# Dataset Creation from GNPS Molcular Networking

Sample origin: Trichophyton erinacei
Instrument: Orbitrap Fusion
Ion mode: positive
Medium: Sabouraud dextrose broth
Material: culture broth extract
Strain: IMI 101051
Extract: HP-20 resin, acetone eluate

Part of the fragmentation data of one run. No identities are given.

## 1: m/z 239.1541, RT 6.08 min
133.1271, 12;
141.0400, 1;
142.1350, 1;
150.0760, 2;
151.0690, 2;
156.8481, 2;
157.9280, 2;
165.0130, 5;
167.0761, 4;
169.0920, 2;
172.0860, 1;
175.9990, 1;
176.9971, 3;
178.1581, 2;
179.1200, 4;
181.1010, 2;
182.0440, 5;
183.0720, 3;
184.1470, 3;
191.9360, 2;
193.0130, 7;
195.1210, 35;
196.0671, 13;
197.1820, 3;
202.1410, 2;
208.1541, 1;
209.0110, 8;
210.1541, 14;
211.0961, 11;
212.0480, 8;
220.0151, 6;
221.0970, 100;
222.1061, 25;
222.9211, 2;
230.1780, 1;
237.0811, 3

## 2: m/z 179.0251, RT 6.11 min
151.9380, 100;
169.0000, 29

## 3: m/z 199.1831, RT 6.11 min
68.0031, 3;
85.1141, 1;
86.0540, 25;
87.0341, 1;
124.1640, 1;
128.1310, 2;
136.1641, 100;
137.1521, 4;
143.1231, 23;
143.8961, 1;
153.1421, 72;
154.1001, 71;
155.0561, 4;
171.1541, 30;
172.1601, 5;
181.1421, 33;
182.0961, 2

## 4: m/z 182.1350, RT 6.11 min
67.9650, 1;
70.0181, 4;
79.0430, 1;
81.0211, 4;
83.9601, 5;
86.0571, 5;
88.0801, 3;
96.0321, 1;
98.1080, 1;
102.0370, 2;
114.1341, 3;
126.0710, 2;
136.0571, 55;
137.0191, 10;
138.1231, 2;
140.1541, 5;
152.0851, 1;
153.1101, 11;
154.0621, 100;
155.1091, 6;
164.0661, 31;
164.9970, 6

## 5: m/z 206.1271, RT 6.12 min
161.3140, 29;
163.2921, 52;
190.0160, 100;
202.8010, 54

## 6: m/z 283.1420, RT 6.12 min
167.0811, 3;
195.0991, 3;
211.1301, 21;
212.1121, 3;
213.0811, 1;
222.1241, 2;
223.1321, 10;
224.0690, 2;
235.1270, 17;
236.1250, 5;
237.1931, 4;
239.1031, 100;
240.0421, 17;
247.1011, 21;
248.0700, 4;
253.0491, 2;
254.0531, 1;
255.0941, 1;
265.1160, 21;
266.0920, 5

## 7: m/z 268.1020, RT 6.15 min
86.0780, 2;
155.0920, 1;
169.0641, 3;
182.0811, 2;
183.1210, 1;
195.1541, 2;
209.1061, 7;
210.2521, 1;
211.1290, 100;
211.8321, 5;
221.0650, 2;
223.1090, 2;
224.0591, 1;
239.1080, 3;
240.0841, 13;
249.1061, 3;
249.9791, 2;
251.0991, 10;
252.0351, 1

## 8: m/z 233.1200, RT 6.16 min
70.0471, 60;
86.0030, 1;
119.0410, 1;
120.0520, 2;
136.1371, 100;
147.0211, 5;
160.9821, 2;
164.0271, 17;
165.0911, 1;
173.0801, 21;
174.0631, 2;
188.1091, 95;
189.1151, 9;
203.0871, 4;
204.1631, 3;
205.1040, 27;
205.9521, 1;
215.0631, 4;
215.9961, 2

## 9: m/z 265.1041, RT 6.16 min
134.9451, 1;
149.9971, 2;
161.0130, 1;
167.1121, 10;
168.1161, 2;
168.9051, 4;
175.1070, 1;
180.0881, 2;
193.0450, 5;
195.1381, 13;
206.1231, 100;
207.1751, 19;
208.0330, 5;
208.9650, 3;
211.0561, 7;
212.0501, 2;
212.8631, 4;
218.2391, 5;
219.1211, 85;
220.1371, 16;
221.1590, 16;
222.1251, 26;
223.1331, 37;
224.1500, 8;
230.2120, 1;
233.0470, 2;
234.1121, 1;
235.0521, 27;
236.1841, 39;
237.0991, 66;
238.0721, 18;
246.1191, 6;
247.1340, 33;
247.9791, 11;
248.9880, 3;
251.0311, 1

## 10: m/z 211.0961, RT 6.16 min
81.9621, 1;
110.0120, 2;
118.0700, 1;
124.8620, 2;
148.1880, 2;
167.0521, 8;
167.9060, 4;
169.1161, 65;
170.0980, 6;
182.1391, 6;
183.0320, 10;
191.8210, 2;
193.0500, 100;
194.0750, 32;
194.9940, 1;
204.1981, 5;
205.1210, 34;
206.1241, 33;
207.1761, 23;
207.8911, 2;
209.0100, 1

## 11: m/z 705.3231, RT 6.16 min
285.2201, 2;
365.0751, 1;
381.2281, 3;
410.1690, 2;
438.1880, 3;
448.2161, 1;
450.2570, 1;
451.1521, 2;
467.3481, 2;
477.2060, 1;
478.1190, 2;
495.2321, 3;
505.2521, 2;
523.1890, 4;
535.2620, 4;
536.1640, 2;
551.3431, 1;
590.2441, 3;
591.2620, 2;
592.2861, 21;
593.3260, 5;
608.2600, 9;
609.2520, 2;
623.0580, 1;
630.2471, 1;
647.1630, 1;
648.1490, 1;
661.2990, 1;
669.4120, 1;
676.5630, 2;
677.3221, 16;
678.2720, 5;
686.3961, 3;
687.2651, 100;
688.2510, 33;
689.4711, 2

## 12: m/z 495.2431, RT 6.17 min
170.9801, 5;
181.0311, 1;
183.0040, 3;
212.1090, 6;
228.0980, 6;
251.1731, 2;
256.0831, 7;
267.0120, 2;
268.1360, 9;
268.9451, 3;
272.0070, 1;
284.2220, 26;
285.0821, 17;
341.0361, 1;
353.1511, 43;
354.1320, 7;
363.3890, 1;
380.1660, 6;
381.2090, 89;
382.1351, 33;
392.1340, 6;
393.1470, 4;
398.2581, 100;
399.2670, 10;
408.1911, 6;
409.0980, 2;
459.1760, 2;
467.2050, 13;
468.1590, 1;
477.2881, 9;
478.1750, 3

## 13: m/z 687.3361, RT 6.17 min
228.1101, 15;
262.1710, 7;
290.1030, 13;
307.3711, 4;
363.1970, 3;
403.1960, 16;
415.3871, 5;
420.2401, 7;
432.1501, 9;
433.2631, 3;
448.1771, 6;
460.1530, 85;
461.1781, 24;
477.2271, 9;
478.1131, 9;
496.2111, 7;
533.1851, 6;
534.1340, 3;
540.1411, 3;
550.1570, 10;
556.3110, 4;
572.2980, 14;
574.1281, 8;
575.1730, 3;
590.2630, 13;
591.1221, 5;
601.1230, 4;
641.2810, 4;
651.2490, 8;
652.3300, 8;
658.5070, 3;
659.3340, 9;
669.3021, 100;
670.2991, 39;
671.2151, 5;
672.3100, 4

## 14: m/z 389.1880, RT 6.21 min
210.1731, 1;
245.1801, 12;
323.2530, 91;
353.1920, 9;
370.4001, 2;
371.1850, 100;
372.1841, 4

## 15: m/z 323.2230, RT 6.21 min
108.0911, 3;
117.1540, 4;
122.1541, 1;
135.0901, 5;
136.0380, 1;
141.1591, 8;
164.1071, 75;
165.0841, 10;
210.1410, 85;
211.1161, 10;
255.2471, 2;
267.1381, 2;
277.2201, 100;
278.1691, 22;
305.1640, 4

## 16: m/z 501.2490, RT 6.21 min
211.9390, 1;
226.1681, 2;
239.9460, 1;
282.9900, 2;
288.8530, 1;
296.7391, 1;
309.0710, 2;
333.0291, 2;
345.1860, 3;
354.1691, 4;
355.0571, 2;
359.0610, 7;
370.3170, 1;
373.0840, 5;
399.2010, 20;
400.1581, 3;
404.0670, 4;
412.1521, 2;
414.1190, 3;
428.1711, 4;
430.1920, 15;
431.0991, 1;
456.2090, 20;
457.1251, 5;
458.0811, 2;
459.0721, 1;
465.2920, 1;
473.1941, 62;
474.2140, 16;
483.1920, 100;
484.1851, 20;
485.0351, 2;
492.0950, 2

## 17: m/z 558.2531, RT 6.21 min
244.0691, 6;
389.0710, 6;
413.0851, 6;
413.9131, 7;
426.1150, 7;
443.0190, 6;
443.9950, 7;
458.2380, 7;
459.1690, 8;
461.1201, 9;
466.2021, 24;
483.2521, 19;
484.2381, 7;
487.0351, 12;
492.1851, 12;
493.0261, 7;
498.1190, 8;
501.4361, 8;
503.2081, 10;
505.2760, 6;
513.2061, 14;
521.1031, 7;
522.2330, 25;
523.2720, 23;
528.2290, 6;
529.0080, 10;
530.2241, 14;
531.1851, 16;
535.1331, 22;
539.2261, 16;
540.2430, 100;
541.1750, 71;
542.1520, 7;
549.5810, 12;
550.2581, 38;
551.0901, 7

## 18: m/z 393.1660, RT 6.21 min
211.0451, 2;
235.1810, 4;
245.0640, 4;
248.0121, 6;
249.0911, 4;
261.1481, 4;
266.0930, 3;
267.0921, 4;
277.1641, 4;
278.0280, 5;
279.1341, 12;
300.2201, 2;
302.0670, 3;
314.0500, 5;
315.1371, 12;
316.0531, 4;
319.0970, 2;
326.1620, 3;
329.0950, 3;
332.0921, 3;
333.1171, 13;
334.1561, 3;
345.1251, 97;
346.0820, 25;
347.0491, 7;
348.1631, 3;
350.0970, 2;
357.0480, 6;
363.1490, 2;
364.1001, 4;
365.1831, 7;
366.1650, 5;
374.2910, 12;
375.1670, 100;
376.1050, 35;
377.0791, 4

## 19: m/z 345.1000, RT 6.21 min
133.9870, 1;
181.1900, 1;
257.1490, 2;
263.1060, 1;
271.1391, 91;
272.0510, 14;
272.9711, 3;
274.0981, 2;
285.1081, 100;
286.0690, 14;
288.9960, 1;
299.2310, 5;
301.0950, 3;
302.1141, 20;
303.0611, 9;
317.1411, 10;
317.9850, 1;
327.1410, 11;
328.0630, 4;
335.9090, 1

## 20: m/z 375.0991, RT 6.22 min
216.1121, 1;
247.2010, 3;
248.1120, 10;
249.0861, 9;
250.0860, 1;
261.1081, 13;
262.0951, 4;
263.8981, 2;
274.0781, 2;
276.0291, 2;
284.0820, 2;
287.0781, 2;
301.1230, 10;
302.0760, 2;
304.2531, 1;
304.8910, 1;
314.1100, 31;
315.0961, 100;
316.0701, 17;
317.0511, 2;
319.1440, 5;
324.2161, 1;
326.3340, 2;
327.2941, 3;
329.1931, 14;
331.1991, 3;
332.2050, 6;
333.0851, 4;
340.2790, 1;
346.1910, 2;
347.1281, 15;
348.1831, 3;
354.1381, 2;
356.1981, 9;
357.0880, 31;
358.0441, 15

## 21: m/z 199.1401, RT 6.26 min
67.9930, 4;
80.1150, 1;
85.0361, 3;
86.0801, 35;
114.0820, 2;
124.1380, 2;
128.1180, 3;
130.0660, 2;
131.0850, 1;
136.0391, 100;
137.0760, 4;
142.1581, 3;
143.0740, 26;
151.8230, 1;
153.1061, 73;
154.0881, 63;
155.1461, 3;
169.9860, 2;
171.1441, 37;
172.0570, 9;
181.1060, 35;
181.9351, 5

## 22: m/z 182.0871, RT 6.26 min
67.9721, 7;
70.0270, 13;
82.0300, 3;
85.0440, 5;
86.0921, 29;
86.9190, 4;
88.0121, 4;
98.0410, 2;
110.0830, 2;
113.1261, 94;
114.0681, 13;
115.1020, 3;
121.1080, 2;
123.0121, 5;
125.1380, 4;
125.9980, 4;
126.9390, 1;
136.0931, 67;
137.1290, 11;
139.9591, 1;
141.1020, 3;
153.0251, 41;
154.0271, 100;
154.9921, 13;
163.1970, 1;
164.1331, 41;
165.1561, 4

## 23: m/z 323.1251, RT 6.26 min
96.0410, 2;
108.0711, 4;
113.1091, 2;
115.1050, 1;
117.1051, 4;
122.0710, 2;
135.1101, 6;
136.0870, 1;
141.1501, 9;
142.0681, 1;
164.1021, 86;
165.1201, 9;
192.1181, 1;
210.1141, 93;
211.0891, 8;
255.2531, 2;
267.1861, 3;
277.1571, 100;
278.1440, 24;
278.9321, 1;
305.1071, 3

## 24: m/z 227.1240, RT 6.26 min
67.9981, 6;
114.0550, 2;
136.0911, 19;
141.0831, 3;
142.9291, 5;
149.0130, 2;
153.1710, 18;
154.1401, 8;
165.0861, 2;
166.1130, 2;
171.1891, 14;
181.1211, 19;
182.0841, 13;
183.0500, 4;
191.1350, 4;
191.8760, 1;
199.1700, 100;
200.0581, 14;
208.0650, 1;
209.1671, 5;
210.1251, 14;
211.1671, 2

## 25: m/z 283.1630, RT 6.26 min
167.0211, 3;
195.0601, 3;
211.1421, 22;
212.1061, 4;
213.0721, 1;
222.1161, 2;
223.1291, 10;
224.1220, 2;
235.0491, 15;
236.0880, 5;
237.1151, 3;
238.2361, 1;
239.1351, 100;
240.0831, 19;
247.0761, 21;
248.0111, 4;
253.0611, 3;
265.1121, 23;
266.0510, 5

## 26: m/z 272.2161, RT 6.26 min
98.1221, 4;
110.1260, 2;
118.1471, 9;
126.0561, 22;
127.1631, 12;
129.1471, 1;
157.0540, 2;
173.0951, 12;
175.1301, 1;
186.1340, 2;
187.1390, 3;
197.1621, 1;
225.1251, 8;
226.1731, 18;
227.1031, 3;
243.2001, 100;
244.1541, 15;
254.2261, 37;
255.1591, 15;
255.9491, 2

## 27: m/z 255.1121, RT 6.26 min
86.0580, 7;
97.1160, 11;
111.0791, 8;
123.0661, 13;
136.9950, 14;
138.1740, 9;
156.0361, 11;
157.8580, 7;
159.0121, 15;
176.1190, 8;
184.0651, 20;
185.0211, 15;
186.0681, 10;
186.9401, 15;
195.9031, 12;
197.1721, 45;
199.0100, 7;
200.0551, 11;
201.0090, 7;
207.1621, 13;
208.1181, 18;
209.2111, 36;
210.1531, 35;
211.0891, 29;
214.1081, 24;
224.0950, 76;
225.1590, 30;
226.1851, 55;
227.0691, 96;
228.1191, 41;
229.2261, 8;
236.0680, 8;
237.1751, 100;
238.0690, 31;
238.9181, 24;
250.8520, 8

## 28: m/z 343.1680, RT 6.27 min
146.9280, 1;
169.1161, 51;
170.1191, 3;
197.1861, 100;
212.9830, 1;
246.0450, 8;
254.0911, 11;
256.1290, 4;
297.1020, 2;
325.1441, 4;
326.1691, 1

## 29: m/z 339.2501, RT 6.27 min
115.0391, 10;
169.1530, 100;
197.0770, 4;
223.0761, 7;
225.1291, 42;
226.1641, 11;
227.8700, 2;
254.1671, 19;
268.0760, 42;
269.0341, 3;
294.1671, 4;
311.2331, 5;
312.1750, 3;
321.3300, 2;
322.2231, 22

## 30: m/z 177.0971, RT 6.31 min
68.0351, 23;
82.0771, 14;
96.0551, 4;
120.1221, 3;
122.0961, 1;
132.1141, 32;
134.0791, 4;
149.0181, 100;
150.0791, 4

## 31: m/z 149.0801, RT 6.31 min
67.9651, 22;
81.0900, 2;
82.0761, 14;
104.0320, 18;
105.9690, 4;
120.0980, 17;
121.1240, 100;
122.0380, 21;
132.0791, 54

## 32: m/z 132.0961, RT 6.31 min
54.9711, 6;
99.0170, 10;
114.9561, 22;
117.0761, 100;
117.8940, 17

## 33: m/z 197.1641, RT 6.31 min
84.0011, 2;
85.0001, 6;
113.0591, 14;
114.0170, 2;
140.1571, 2;
141.0731, 26;
142.1021, 2;
152.0451, 10;
169.1231, 100;
170.0721, 14

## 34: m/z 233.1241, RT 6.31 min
69.9790, 6;
86.0660, 1;
99.1030, 1;
136.0601, 18;
147.0161, 2;
163.8721, 1;
173.0881, 100;
174.0511, 6;
188.2191, 14;
189.1010, 2;
203.1331, 3;
205.2071, 5;
215.1161, 14;
216.0900, 1

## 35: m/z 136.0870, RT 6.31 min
91.0510, 16;
109.0190, 2;
118.0331, 4;
119.0531, 100;
119.9871, 11

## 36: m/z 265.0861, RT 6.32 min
161.9000, 3;
164.1491, 5;
165.0120, 4;
167.0411, 28;
168.1450, 4;
169.0151, 17;
177.1310, 3;
192.0381, 4;
193.1461, 7;
194.9931, 26;
195.9440, 4;
204.1151, 4;
205.0810, 7;
206.0841, 23;
207.2030, 9;
208.0101, 7;
211.1761, 32;
212.0560, 4;
213.0131, 10;
216.1211, 7;
218.0510, 10;
219.1921, 30;
220.1350, 14;
221.0391, 18;
222.0350, 63;
223.0741, 82;
223.9990, 7;
234.2901, 5;
235.1851, 83;
236.1221, 60;
237.0830, 100;
238.0261, 30;
246.0551, 40;
247.0500, 64;
248.0511, 21;
249.1261, 30

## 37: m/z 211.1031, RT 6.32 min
116.0170, 1;
134.1740, 2;
137.0740, 1;
141.0481, 18;
149.1460, 1;
157.9531, 2;
167.1311, 13;
169.1021, 87;
170.1081, 19;
171.0780, 1;
178.8180, 2;
181.9620, 5;
182.9871, 3;
185.9880, 2;
192.1111, 2;
193.0020, 100;
194.0081, 19;
194.9610, 4;
205.0341, 26;
206.1721, 22;
207.1020, 16

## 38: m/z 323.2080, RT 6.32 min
108.1211, 2;
113.0981, 2;
117.0620, 5;
118.0901, 1;
135.0741, 6;
141.0591, 9;
164.0681, 67;
165.0500, 11;
192.0271, 2;
210.1200, 100;
211.1660, 13;
255.0651, 2;
267.1731, 2;
276.2141, 1;
277.2001, 93;
278.1930, 20;
279.1011, 2;
305.1271, 4

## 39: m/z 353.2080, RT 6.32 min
178.0020, 1;
194.1801, 2;
196.1621, 2;
208.0261, 2;
210.0861, 4;
212.0341, 1;
213.0971, 2;
239.1761, 2;
240.1581, 3;
251.1121, 1;
255.1821, 4;
259.2461, 1;
262.1540, 2;
280.1051, 1;
282.1560, 2;
283.1770, 2;
289.1181, 3;
291.9281, 2;
293.2001, 2;
296.2210, 4;
298.0091, 1;
305.1681, 100;
306.1721, 32;
307.1740, 10;
308.0941, 9;
309.1871, 1;
310.2800, 2;
317.0811, 2;
323.2340, 54;
324.0830, 11;
325.0961, 16;
326.0961, 6;
334.1251, 10;
335.1541, 59;
336.1261, 21;
337.2291, 3

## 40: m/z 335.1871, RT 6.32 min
109.0200, 7;
117.0361, 4;
158.1220, 5;
162.1130, 7;
166.0611, 16;
176.1820, 13;
194.1490, 10;
195.1890, 13;
199.2140, 5;
204.9511, 6;
223.0770, 5;
224.9870, 12;
228.2220, 4;
240.0450, 4;
245.9940, 4;
251.2381, 13;
261.1501, 17;
270.9651, 7;
277.2160, 5;
279.0651, 11;
286.0040, 4;
289.3300, 96;
290.2420, 11;
291.0421, 4;
291.9790, 7;
293.2150, 5;
302.9061, 6;
304.2581, 5;
306.1371, 10;
307.1550, 100;
308.1050, 24;
315.9930, 5;
317.1530, 73;
318.1281, 24;
320.8010, 8;
324.9190, 4
